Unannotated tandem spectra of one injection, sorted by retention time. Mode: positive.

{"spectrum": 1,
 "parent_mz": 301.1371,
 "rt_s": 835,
 "masses": [137.1158,147.0826,149.0606,163.1619,173.0796,187.2092,189.2125,191.0659,199.1132,201.1419,203.1859,213.1049,215.2094,217.1462,227.1021,229.1699,240.2830,241.2260,244.1024,245.1655,255.2430,257.1628,259.2443,265.2962,273.1728,283.2743,284.1764,294.1477],
 "heights": [957,547,685,2077,663,2727,797,381,816,380,462,391,490,2744,1290,594,2214,4160,430,4802,4353,1993,3410,1047,9999,8827,613,686]}

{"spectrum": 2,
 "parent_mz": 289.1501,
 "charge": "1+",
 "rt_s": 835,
 "masses": [90.9598,97.0637,106.0848,107.0884,109.0634,124.9990,131.0840,147.1481,162.9710,171.9286,177.0630,178.0680,179.0699,185.8018,207.9652,210.8669,223.0762,224.9611,227.1977,228.2004,233.0878,265.9373,271.0729,271.1623,271.2008,271.2371,275.9327,289.1499],
 "heights": [108,230,1891,455,118,152,171,116,217,110,199,122,345,105,115,110,108,124,486,633,1824,426,239,208,531,121,162,9999]}

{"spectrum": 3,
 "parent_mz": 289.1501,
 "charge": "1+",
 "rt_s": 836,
 "masses": [107.0673,177.1059,182.9512,185.1004,189.2135,197.1060,211.0639,212.0650,215.1613,227.2460,228.1870,231.1306,233.1417,243.1593,247.3128,253.3024,259.1736,271.1599,272.9616,275.8924,280.0070],
 "heights": [862,208,227,293,330,403,1302,301,622,604,385,376,839,696,366,1517,810,9999,235,209,207]}

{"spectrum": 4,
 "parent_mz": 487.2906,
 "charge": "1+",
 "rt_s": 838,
 "masses": [319.1047,375.1666,431.2281],
 "heights": [1891,9999,1422]}

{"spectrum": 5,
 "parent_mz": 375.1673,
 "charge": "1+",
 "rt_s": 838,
 "masses": [263.0434,319.1051,375.1671],
 "heights": [4692,9999,5839]}

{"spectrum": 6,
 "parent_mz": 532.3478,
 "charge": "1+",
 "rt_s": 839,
 "masses": [319.1051,375.1670,431.2285,487.2900,532.3466],
 "heights": [382,9999,8573,3178,570]}

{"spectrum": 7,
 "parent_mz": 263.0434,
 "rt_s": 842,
 "masses": [95.1064,105.1031,121.1476,135.0621,143.0641,149.1685,163.1093,165.2030,189.1776,203.2186,219.2182,221.0405,245.2199],
 "heights": [464,211,320,576,230,964,1191,572,440,286,293,377,9999]}

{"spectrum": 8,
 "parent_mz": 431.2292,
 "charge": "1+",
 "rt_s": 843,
 "masses": [98.9829,208.9499,210.9467,263.0427,319.1047,375.1664],
 "heights": [3877,859,312,779,4987,9999]}

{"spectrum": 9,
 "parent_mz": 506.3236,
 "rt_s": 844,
 "masses": [104.1053,119.1392,164.1790,184.0708,200.8429,237.9399,263.0283,375.1605,376.1702,377.1730,432.2306,433.2339,447.2015,489.2961,495.4706],
 "heights": [354,249,320,1023,330,339,392,1636,3947,6298,3496,9999,298,6459,296]}

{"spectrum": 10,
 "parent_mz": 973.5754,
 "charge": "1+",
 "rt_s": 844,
 "masses": [319.1045,375.1664,431.2277,487.2890],
 "heights": [1081,9999,4038,682]}

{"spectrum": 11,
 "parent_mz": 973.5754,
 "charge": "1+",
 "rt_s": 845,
 "masses": [263.0436,319.0766,375.1437,431.2108,487.2533,487.9720],
 "heights": [273,740,5000,4648,9999,355]}

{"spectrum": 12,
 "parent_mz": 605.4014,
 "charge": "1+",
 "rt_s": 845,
 "masses": [93.0687,95.0843,97.1001,99.8864,107.0836,109.0997,111.1151,121.0995,121.8397,123.1151,135.1149,137.1306,138.9498,149.1297,155.0079,177.1625,239.7896,247.2397,263.0323,265.2475,266.2823,289.2465,330.7398,359.1255,375.1610,493.0999,556.9555,563.2187],
 "heights": [1741,9999,3928,543,1894,5331,1241,4780,607,2734,2859,1538,741,1570,2021,644,549,811,904,679,598,1424,550,585,1033,1194,642,867]}

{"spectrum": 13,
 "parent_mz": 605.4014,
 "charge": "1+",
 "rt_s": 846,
 "masses": [265.1945,271.2508,289.3192,363.2997,443.3574,488.5043,509.3184,529.2886,545.1281,546.3211,547.3776,548.3128,549.2936,562.3387,587.2738,588.1498],
 "heights": [606,234,539,950,394,256,393,244,581,1844,9999,378,544,590,1329,392]}

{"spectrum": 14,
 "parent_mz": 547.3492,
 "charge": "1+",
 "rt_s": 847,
 "masses": [264.9762,287.2103,291.2509,329.1470,362.2899,381.2090,408.3386,415.1479,425.4311,434.3444,455.2316,473.1168,475.4355,486.2565,487.3202,488.3865,489.1818,490.7957,506.8755,511.2535,515.6829,518.1879,527.4261,528.4882,529.3132,530.6231,537.0922,538.5975],
 "heights": [575,630,527,498,841,283,717,1111,738,1058,326,544,1190,332,9999,904,327,357,629,1058,547,608,284,409,6355,303,984,3614]}

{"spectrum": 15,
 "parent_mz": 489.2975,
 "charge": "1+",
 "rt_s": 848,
 "masses": [263.0325,319.1037,320.1084,321.1109,375.1641,376.1704,377.1729,432.2270,433.2344],
 "heights": [260,513,1284,1261,1365,6425,9999,635,1980]}

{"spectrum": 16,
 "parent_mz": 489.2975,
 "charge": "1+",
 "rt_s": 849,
 "masses": [376.1472,377.1918,432.2510,433.2527],
 "heights": [503,1067,2983,9999]}

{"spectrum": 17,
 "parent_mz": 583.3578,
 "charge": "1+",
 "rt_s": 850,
 "masses": [97.0747,175.9990,187.0669,227.9285,230.7394,274.1295,314.3606,348.9452,375.1541,384.7837,434.3300,449.8926,467.8855,523.2665,525.2440,543.2482,555.3792,555.6855],
 "heights": [8188,679,619,606,617,746,631,798,997,671,709,878,592,612,9999,2140,829,637]}

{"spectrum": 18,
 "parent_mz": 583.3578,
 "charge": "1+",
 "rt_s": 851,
 "masses": [376.9369,487.4357,523.0987,525.2465,539.5722,541.2744,564.8335,565.5024,566.4991,583.3558],
 "heights": [246,580,500,9999,300,242,772,956,400,1576]}

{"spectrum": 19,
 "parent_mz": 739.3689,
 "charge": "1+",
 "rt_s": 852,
 "masses": [253.1928,293.2724,411.9470,435.3134,472.4332,509.3674,538.2985,545.4937,639.5980,640.6167,641.6411,649.3387,651.2456,652.4326,655.5950,666.9886,676.5204,679.5532,681.5834,693.2621,696.3083,711.3845,716.5457,720.7024,721.5829,722.7329,726.3289,730.2632],
 "heights": [922,691,742,627,655,738,746,9999,1278,933,1522,913,1200,870,676,925,1628,1705,1006,996,1406,840,1205,915,1440,897,990,1846]}

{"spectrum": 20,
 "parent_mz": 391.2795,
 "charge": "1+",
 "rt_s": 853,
 "masses": [113.1430,123.0555,149.0432,166.9679,255.0330,261.1704,270.9360,279.1654,313.1720,335.0867,347.4039,360.0315,373.1842,382.3904],
 "heights": [1844,264,4721,2561,203,1878,365,9999,317,396,513,441,1102,348]}

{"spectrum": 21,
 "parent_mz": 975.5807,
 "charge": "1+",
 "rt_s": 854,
 "masses": [319.1050,320.1092,321.1107,375.1659,376.1701,377.1721,431.2287,432.2311,433.2345,487.2881,488.2927,489.2949],
 "heights": [1398,971,397,9452,9999,3752,2602,4052,1794,453,646,263]}

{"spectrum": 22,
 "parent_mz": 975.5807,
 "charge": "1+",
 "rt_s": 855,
 "masses": [263.1229,264.0695,319.1013,320.1323,321.1508,375.1697,376.1824,377.1721,431.2308,432.2286,433.2588,487.3081,488.3091,489.3190],
 "heights": [588,244,779,946,254,4585,5122,1705,3244,4721,2164,5956,9999,5219]}

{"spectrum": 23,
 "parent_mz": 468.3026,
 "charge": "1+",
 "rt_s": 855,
 "masses": [104.1056,184.0705,258.1063,285.2384,450.2913,468.3014],
 "heights": [5502,9999,240,475,767,1337]}

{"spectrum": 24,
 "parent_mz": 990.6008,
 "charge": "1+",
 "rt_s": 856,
 "masses": [286.1903,480.4237,503.2959,504.2978,629.2869,649.2784,663.4991,664.3759,690.4723,796.9104,819.5331,844.5302,927.2772,928.5398,930.9921,934.5707,945.9913,948.1749,955.0135,960.3525,963.2009,964.8168,971.9401,973.4004,979.3855,981.6047,986.2233],
 "heights": [1358,749,2410,9999,1553,7506,3690,2267,959,1350,2506,2410,2297,1815,5540,4673,4760,3446,6220,2870,2711,1868,2103,5836,3786,3733,1952]}

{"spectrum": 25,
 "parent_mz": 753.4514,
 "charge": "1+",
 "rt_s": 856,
 "masses": [98.9830,155.0445,211.1061,267.1682,375.1630],
 "heights": [9999,2126,1876,801,241]}

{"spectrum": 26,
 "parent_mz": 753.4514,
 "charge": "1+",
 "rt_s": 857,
 "masses": [211.0662,267.1872,367.0496,411.4193,487.4018,503.2054,531.3489,654.9872,655.6715,668.2208,691.5251,692.4971,693.3828,707.7061,712.0422,721.5701,723.4608,735.4310,736.5619],
 "heights": [504,9999,226,215,417,326,335,870,232,261,243,263,3315,260,390,247,375,2368,1954]}

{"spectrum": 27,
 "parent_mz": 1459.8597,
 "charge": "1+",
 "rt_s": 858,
 "masses": [359.2270,436.2376,483.1416,719.5105,941.7378,951.4269,1063.6534,1234.6613,1241.3582,1299.2737,1365.5865,1388.7620,1398.7571,1400.4983,1401.5006,1411.4291,1414.5992,1415.6743,1422.0310,1434.4677,1437.4734,1438.3221,1441.5044,1444.5179,1458.2510,1459.8715],
 "heights": [2883,752,542,2176,2378,2536,852,5400,2624,1243,2417,3579,3222,2763,1861,2355,1172,1178,1770,1517,4267,3371,1938,2539,4179,9999]}

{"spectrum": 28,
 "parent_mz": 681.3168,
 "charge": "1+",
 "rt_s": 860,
 "masses": [195.0631,269.2931,425.0760,435.2924,540.5294,567.9443,625.5539,636.5865,637.6490,649.2579,662.4291,663.4889,676.2259],
 "heights": [9999,1980,1704,1358,1995,1018,1625,2938,5325,872,3337,1540,790]}

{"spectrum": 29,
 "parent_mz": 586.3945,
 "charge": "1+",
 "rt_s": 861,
 "masses": [246.1455,309.2764,411.2903,431.3210,487.3182,488.4204,494.4484,512.2932,525.3466,526.3352,527.3643,528.2803,529.3136,530.2283,540.3379,543.0073,544.4520,545.3874,547.4006,551.3327,552.3480,555.3818,559.1703,563.1533,567.7477,568.7913,569.4606,577.9249],
 "heights": [313,678,641,1588,9662,1452,294,647,5576,9999,1877,749,1467,552,379,735,327,5908,307,726,332,403,294,571,413,6674,3820,1936]}

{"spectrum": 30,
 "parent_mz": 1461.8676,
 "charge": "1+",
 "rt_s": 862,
 "masses": [531.2703,549.4539,701.8558,918.5392,997.8634,1036.1615,1088.2787,1117.5828,1161.7361,1195.5612,1258.9258,1334.4148,1343.0321,1379.9269,1388.5034,1389.1238,1396.9426,1401.6632,1404.5962,1425.8723,1427.3750,1429.7711,1443.7482,1446.2640,1456.9960,1458.2891],
 "heights": [4494,3396,1250,3784,1872,969,1339,9999,5693,6118,3442,5297,4126,4755,8227,1756,8368,4345,4423,9643,2146,3193,3315,1244,5624,6225]}

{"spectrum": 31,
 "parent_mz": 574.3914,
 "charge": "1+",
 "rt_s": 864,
 "masses": [347.9870,384.3454,389.3637,398.3914,427.3893,431.1720,442.1820,445.3381,458.2541,471.2255,487.2610,488.3072,500.4680,514.2368,516.3373,518.2610,530.3328,541.7593,546.3304,556.2847,557.3320],
 "heights": [207,306,1136,266,589,1450,503,437,223,344,9999,343,359,385,622,640,490,229,230,2798,1311]}

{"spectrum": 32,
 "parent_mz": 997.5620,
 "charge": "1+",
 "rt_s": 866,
 "masses": [102.9080,108.1414,170.9605,170.9710,198.9974,221.7840,356.0963,357.6844,375.1504,509.2719,510.2744,511.2782,521.5297,531.2503,717.1400,829.3451,847.3693,885.4136,902.4326,903.4280,917.7169,921.4444,940.4745,941.4835,959.4968,987.1594],
 "heights": [350,399,308,310,310,373,341,377,577,5341,9999,5366,359,530,355,652,1076,1814,593,2356,526,1089,556,2405,3718,388]}

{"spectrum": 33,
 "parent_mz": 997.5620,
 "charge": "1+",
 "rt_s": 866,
 "masses": [509.3608,510.2517,511.3395,657.0314,745.2701,831.5167,852.0103,885.5789,939.6996,940.5361,941.5123,942.5232,943.1490,979.8298],
 "heights": [5273,9999,6064,243,288,252,231,906,281,8007,6943,1245,226,256]}

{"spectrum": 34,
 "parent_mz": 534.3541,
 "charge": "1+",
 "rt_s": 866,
 "masses": [320.1068,321.1110,375.1665,376.1701,377.1721,431.2257,432.2306,433.2342,488.2953,489.2960],
 "heights": [427,346,1648,7372,9999,291,3291,7231,270,2268]}

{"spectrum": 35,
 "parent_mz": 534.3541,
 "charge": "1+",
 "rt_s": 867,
 "masses": [432.2065,433.2525,488.2479,489.3266],
 "heights": [554,1533,1623,9999]}

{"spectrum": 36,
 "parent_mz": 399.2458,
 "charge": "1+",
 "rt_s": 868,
 "masses": [98.9829,101.0948,124.9980,143.0084,199.0699,243.0956,299.1575,375.1503],
 "heights": [943,1577,671,2165,9999,333,2309,250]}

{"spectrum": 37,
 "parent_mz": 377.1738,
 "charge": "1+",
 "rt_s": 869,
 "masses": [263.0427,264.0463,265.0486,319.1040,320.1082,321.1106,377.1726],
 "heights": [666,2433,3049,372,3276,9999,8090]}

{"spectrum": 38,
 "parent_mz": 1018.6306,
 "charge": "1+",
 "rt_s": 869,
 "masses": [115.0590,121.0091,140.0698,148.1931,170.0573,186.1819,279.1686,294.7449,319.0749,375.1523,413.9503,431.2238,531.2527,532.2563,568.6614,723.4825,959.8661],
 "heights": [350,265,224,216,260,244,244,327,259,448,306,310,9999,9296,249,242,318]}

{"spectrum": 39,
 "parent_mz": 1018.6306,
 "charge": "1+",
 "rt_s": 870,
 "masses": [531.2197,532.2563,533.0563,541.2504,551.3313,574.9559,692.4453,718.4008,734.4036,753.6481,790.2732,799.6321,857.4668,863.5020,879.5494,886.4838,929.5237,930.4323,931.6514,986.5673,992.3903,996.5690,999.6024,1000.5873,1004.5109,1005.1331,1006.1351,1016.4174],
 "heights": [9425,9999,255,434,322,271,727,435,508,756,428,495,347,252,512,499,428,374,301,304,429,1408,244,299,545,368,365,300]}

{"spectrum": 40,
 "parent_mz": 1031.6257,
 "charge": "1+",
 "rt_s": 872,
 "masses": [265.2718,349.2336,504.3105,544.4667,545.4330,573.5769,602.5789,618.7524,685.4573,705.1157,919.5580,920.5298,972.3043,973.6205,974.5464,975.6447,976.5865,984.5687,985.3134,988.8495,991.7571,1007.1843,1013.7047,1014.7803,1015.9215,1031.6277],
 "heights": [355,221,203,406,258,266,293,233,253,222,791,357,888,797,5092,9999,3901,354,244,222,267,242,2418,2099,425,4292]}

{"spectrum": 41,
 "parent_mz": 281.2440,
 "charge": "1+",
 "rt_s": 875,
 "masses": [107.0885,135.0804,147.1953,175.1978,189.1977,193.1071,202.8901,245.2126,262.1182,263.2606],
 "heights": [1527,317,769,710,549,1267,1211,1387,503,9999]}

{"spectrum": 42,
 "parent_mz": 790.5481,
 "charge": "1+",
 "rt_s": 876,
 "masses": [227.1786,271.1646,509.4982,547.4739,605.5831,631.9587,700.7716,731.2399,732.6310,735.2252,746.5685,772.8877,773.6924,774.3835],
 "heights": [580,208,245,274,9999,334,228,303,242,236,539,972,2627,202]}

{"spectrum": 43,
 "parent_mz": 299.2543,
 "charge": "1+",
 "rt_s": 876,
 "masses": [98.9825,101.0946,105.0322,111.0420,125.9338,143.0089,145.0617,199.0703,282.1399],
 "heights": [3616,4085,9999,3687,1508,2884,1664,5403,2726]}

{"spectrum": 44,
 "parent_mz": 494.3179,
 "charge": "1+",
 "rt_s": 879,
 "masses": [184.1630,437.2177,448.5025,477.4391],
 "heights": [3854,9999,9059,2075]}

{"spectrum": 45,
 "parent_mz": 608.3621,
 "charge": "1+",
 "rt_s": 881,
 "masses": [113.0977,119.9531,120.0628,122.0795,133.0842,301.0420,309.2751,400.7545,493.1354,527.5427,549.2065,550.2119,567.2253,568.2217,570.1831],
 "heights": [500,540,596,9999,1841,541,609,702,992,623,1660,4079,658,1803,1133]}

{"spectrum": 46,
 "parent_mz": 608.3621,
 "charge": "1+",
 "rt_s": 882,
 "masses": [211.1764,248.2815,381.0930,407.9240,487.5344,493.1313,494.9834,507.5377,508.2842,525.2861,546.1052,548.2018,549.3287,550.3961,551.4105,552.3423,553.1872,554.5632,564.6059,589.1361,591.3872,601.0982],
 "heights": [599,341,1821,3339,1056,1060,309,503,612,876,698,820,4486,4472,4532,1369,9999,757,476,1027,797,616]}

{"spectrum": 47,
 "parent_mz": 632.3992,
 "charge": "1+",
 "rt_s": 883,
 "masses": [97.0380,106.8725,113.8385,128.1052,136.0886,146.1155,223.2292,223.2357,276.9290,297.3019,366.4248,374.1444,431.2188,531.2543,532.2556,572.1951,583.6279,590.2407],
 "heights": [396,508,392,9999,427,6137,383,381,530,455,564,522,1055,893,1327,771,585,687]}

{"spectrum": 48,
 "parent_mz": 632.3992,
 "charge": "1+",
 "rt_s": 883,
 "masses": [163.1624,179.1772,265.0935,293.2014,299.2773,352.3639,372.2613,375.4322,431.0993,524.0690,531.3108,532.3750,547.2861,549.2787,560.3024,572.3035,573.3040,574.9609,576.3693,588.3292,589.3868,590.4454,599.8098,602.2715,611.0743,613.1247,614.5284,615.5824],
 "heights": [634,915,598,541,865,555,830,766,992,842,1063,1791,683,1083,870,9171,2058,1005,1155,639,925,869,815,1122,2389,828,9999,1617]}

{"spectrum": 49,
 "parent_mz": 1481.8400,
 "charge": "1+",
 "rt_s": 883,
 "masses": [106.8719,147.0984,324.3685,375.1514,397.7725,482.8832,517.7810,562.3386,624.6371,766.2449,827.3687,845.3651,863.3647,883.4145,901.4260,919.4395,939.4793,956.8990,957.4905,975.4979,995.5408,1013.5535,1031.5486,1148.6184,1269.3763,1298.0775,1298.7244,1370.7040],
 "heights": [449,471,425,586,396,380,377,422,433,442,881,1626,848,3545,3957,2003,7987,452,9999,1180,6586,8871,668,420,571,687,867,503]}

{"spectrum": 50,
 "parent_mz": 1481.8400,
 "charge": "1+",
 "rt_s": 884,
 "masses": [939.5625,995.5902,996.6591,1013.7358,1425.9398,1427.1183],
 "heights": [1017,9999,544,343,3728,339]}

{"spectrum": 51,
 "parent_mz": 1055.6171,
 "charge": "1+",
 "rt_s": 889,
 "masses": [279.9632,531.3741,545.1385,547.3828,586.3469,678.1183,760.7030,992.6381,995.6180,996.7920,999.3475,1013.5382,1037.5355,1041.1306,1049.6161,1055.6094],
 "heights": [291,533,403,4853,216,247,754,400,9999,644,1229,503,1424,226,210,8241]}

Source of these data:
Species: Homo sapiens
Instrument: LTQ Orbitrap Velos
Study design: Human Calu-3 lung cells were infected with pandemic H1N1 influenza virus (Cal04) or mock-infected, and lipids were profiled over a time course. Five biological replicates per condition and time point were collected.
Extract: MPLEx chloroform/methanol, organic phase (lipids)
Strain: Calu-3
Method: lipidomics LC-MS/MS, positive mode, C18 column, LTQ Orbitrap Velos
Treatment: mock infection
Time: 0 h
Material: cultured lung cells, lipid extract
Dataset: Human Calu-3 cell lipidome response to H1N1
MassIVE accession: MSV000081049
